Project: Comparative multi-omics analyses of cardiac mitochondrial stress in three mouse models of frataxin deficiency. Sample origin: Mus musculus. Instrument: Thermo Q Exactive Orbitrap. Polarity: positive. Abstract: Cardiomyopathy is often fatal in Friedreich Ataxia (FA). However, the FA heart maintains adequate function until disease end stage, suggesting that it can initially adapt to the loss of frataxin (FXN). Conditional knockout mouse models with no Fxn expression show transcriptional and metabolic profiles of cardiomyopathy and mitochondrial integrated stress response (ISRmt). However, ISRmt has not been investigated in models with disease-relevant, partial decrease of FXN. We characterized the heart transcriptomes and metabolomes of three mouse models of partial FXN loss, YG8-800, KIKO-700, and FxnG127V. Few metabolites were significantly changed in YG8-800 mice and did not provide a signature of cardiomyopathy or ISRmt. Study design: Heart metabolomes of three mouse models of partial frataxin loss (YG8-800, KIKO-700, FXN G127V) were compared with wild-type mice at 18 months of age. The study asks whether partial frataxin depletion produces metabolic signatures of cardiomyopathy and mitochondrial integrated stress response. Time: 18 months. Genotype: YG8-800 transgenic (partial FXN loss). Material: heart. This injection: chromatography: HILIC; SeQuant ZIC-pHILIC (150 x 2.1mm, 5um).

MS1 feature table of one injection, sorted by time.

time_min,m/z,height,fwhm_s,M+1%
6.25,166.122,2.4e5,32,-
6.25,139.050,2.3e5,11,-
6.25,70.065,1.9e5,10,-
6.25,267.110,1.8e5,10,-
6.25,121.039,9.2e4,11,-
6.25,200.175,6.4e4,14,-
6.25,316.080,5.6e4,37,-
6.27,144.927,9.1e4,10,-
6.27,129.102,6.1e4,18,-
6.27,97.076,5.1e4,38,-
6.27,184.108,3.6e4,6,-
6.27,211.097,3.2e4,36,-
6.27,72.079,3.1e4,8,-
6.29,139.098,1.7e5,16,-
6.29,229.245,7.1e4,13,-
6.29,168.123,4.3e4,6,-
6.29,70.064,3.1e4,15,-
6.31,239.127,3.6e4,28,-
6.33,120.102,2.4e5,11,-
6.33,137.039,4.8e4,8,-
6.33,159.113,3.2e4,15,-
6.33,434.195,3.0e4,8,-
6.37,136.062,3.5e5,25,-
6.37,276.180,1.5e5,13,16
6.37,178.072,7.6e4,12,-
6.37,194.138,3.9e4,8,-
6.40,222.036,7.2e4,12,-
6.40,122.096,5.2e4,41,-
6.40,154.072,5.2e4,10,-
6.40,241.061,5.0e4,14,-
6.42,210.149,2.1e5,40,13
6.42,203.062,2.0e5,16,-
6.42,202.991,1.8e5,14,-
6.42,138.043,1.7e5,12,-
6.42,192.105,1.4e5,9,-
6.42,273.084,1.0e5,8,-
6.42,99.055,1.0e5,14,-
6.42,225.083,9.3e4,17,-
6.42,160.025,8.8e4,10,-
6.42,204.123,8.4e4,13,-
